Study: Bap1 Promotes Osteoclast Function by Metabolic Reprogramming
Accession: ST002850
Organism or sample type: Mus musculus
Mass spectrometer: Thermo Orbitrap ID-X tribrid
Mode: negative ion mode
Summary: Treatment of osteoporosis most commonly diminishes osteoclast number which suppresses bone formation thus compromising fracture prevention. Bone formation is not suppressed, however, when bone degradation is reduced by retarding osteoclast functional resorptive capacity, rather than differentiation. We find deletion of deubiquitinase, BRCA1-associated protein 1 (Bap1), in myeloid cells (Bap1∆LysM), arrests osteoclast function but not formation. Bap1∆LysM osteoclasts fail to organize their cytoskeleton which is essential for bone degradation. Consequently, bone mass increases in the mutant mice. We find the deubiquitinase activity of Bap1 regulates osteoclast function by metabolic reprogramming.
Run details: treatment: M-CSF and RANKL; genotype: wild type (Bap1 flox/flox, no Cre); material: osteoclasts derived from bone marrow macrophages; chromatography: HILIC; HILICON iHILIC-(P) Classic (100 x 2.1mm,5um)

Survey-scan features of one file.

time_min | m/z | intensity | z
0.18 | 98.025 | 3.7e4 | 1
0.22 | 94.981 | 7.7e5 | -
0.22 | 91.022 | 1.5e5 | -
0.22 | 114.936 | 6.2e4 | -
0.25 | 255.233 | 2.2e5 | -
0.25 | 194.906 | 9.0e4 | -
0.25 | 155.002 | 6.2e4 | -
0.25 | 130.931 | 4.5e4 | -
0.28 | 166.054 | 9.7e4 | 1
0.31 | 94.981 | 7.6e5 | 1
0.37 | 194.906 | 1.1e5 | -
0.44 | 155.002 | 6.0e4 | -
0.44 | 112.052 | 3.8e4 | -
0.56 | 94.981 | 6.8e5 | -
0.56 | 83.025 | 3.6e4 | -
0.63 | 94.981 | 7.0e5 | -
0.66 | 94.981 | 6.4e5 | -
0.66 | 194.906 | 1.3e5 | -
0.66 | 116.928 | 1.2e5 | -
0.69 | 155.002 | 6.1e4 | -
0.82 | 273.127 | 1.1e5 | 2
0.82 | 155.002 | 1.0e5 | -
0.82 | 773.527 | 9.5e4 | 1
0.82 | 463.265 | 7.1e4 | -
0.82 | 433.140 | 5.4e4 | -
0.84 | 298.943 | 4.6e6 | 1
0.84 | 311.169 | 2.3e6 | 1
0.84 | 325.184 | 2.0e6 | 1
0.84 | 339.200 | 9.8e5 | 1
0.84 | 297.153 | 7.5e5 | 1
0.84 | 473.283 | 7.3e5 | 1
0.84 | 321.174 | 4.1e5 | 1
0.84 | 265.148 | 3.3e5 | -
0.84 | 819.511 | 2.3e5 | 1
0.84 | 435.958 | 1.4e5 | -
0.84 | 773.536 | 1.3e5 | 1
0.84 | 867.522 | 1.1e5 | -
0.84 | 747.521 | 1.0e5 | -
0.84 | 465.304 | 8.5e4 | -
0.84 | 865.494 | 8.3e4 | -
0.84 | 354.247 | 7.4e4 | -
0.84 | 771.521 | 7.0e4 | -
0.84 | 841.506 | 6.8e4 | 1
0.84 | 795.522 | 6.2e4 | -
0.84 | 280.953 | 5.6e4 | -
0.84 | 793.505 | 4.7e4 | -
0.84 | 817.495 | 4.2e4 | -
0.84 | 771.512 | 3.9e4 | -
0.87 | 885.551 | 1.2e6 | 1
0.87 | 293.176 | 1.0e6 | 1
0.87 | 836.545 | 9.0e5 | 1
0.87 | 303.233 | 6.4e5 | 1
0.87 | 834.530 | 6.3e5 | 1
0.87 | 327.233 | 5.8e5 | 1
0.87 | 883.535 | 4.6e5 | 1
0.87 | 329.248 | 4.5e5 | 1
0.87 | 819.520 | 4.1e5 | 1
0.87 | 810.525 | 3.4e5 | 1
0.87 | 199.170 | 2.9e5 | -
0.87 | 255.241 | 2.7e5 | -
0.87 | 168.989 | 2.6e5 | -
0.87 | 555.272 | 2.6e5 | 1
0.87 | 283.273 | 2.5e5 | -
0.87 | 326.270 | 2.4e5 | -
0.87 | 297.243 | 2.4e5 | 1
0.87 | 509.289 | 2.4e5 | 1
0.87 | 173.496 | 2.1e5 | -
0.87 | 821.536 | 2.0e5 | 1
0.87 | 255.225 | 2.0e5 | -
0.87 | 865.505 | 1.9e5 | 1
0.87 | 299.259 | 1.8e5 | 1
0.87 | 271.228 | 1.8e5 | 1
0.87 | 786.531 | 1.6e5 | 1
0.87 | 328.231 | 1.6e5 | 1
0.87 | 339.327 | 1.4e5 | -
0.87 | 239.129 | 1.4e5 | -
0.87 | 788.547 | 1.4e5 | 1
0.87 | 255.240 | 1.4e5 | -
0.87 | 91.022 | 1.3e5 | -
0.87 | 283.276 | 1.3e5 | -
0.87 | 841.496 | 1.3e5 | 1
0.87 | 248.080 | 1.2e5 | -
0.87 | 868.525 | 1.1e5 | 1
0.87 | 417.768 | 1.0e5 | -
0.87 | 795.513 | 1.0e5 | 1
0.87 | 305.179 | 1.0e5 | -
0.87 | 365.342 | 1.0e5 | -
0.87 | 843.521 | 1.0e5 | -
0.87 | 195.139 | 1.0e5 | -
0.87 | 236.106 | 1.0e5 | 1
0.87 | 274.980 | 9.7e4 | -
0.87 | 305.248 | 9.5e4 | -
0.87 | 329.269 | 9.0e4 | -
0.87 | 269.140 | 8.2e4 | -
0.87 | 369.980 | 7.9e4 | -
0.87 | 301.238 | 7.9e4 | -
0.87 | 367.358 | 7.9e4 | -
0.87 | 808.516 | 7.6e4 | -
0.87 | 221.155 | 7.5e4 | -
0.87 | 817.505 | 7.2e4 | 1
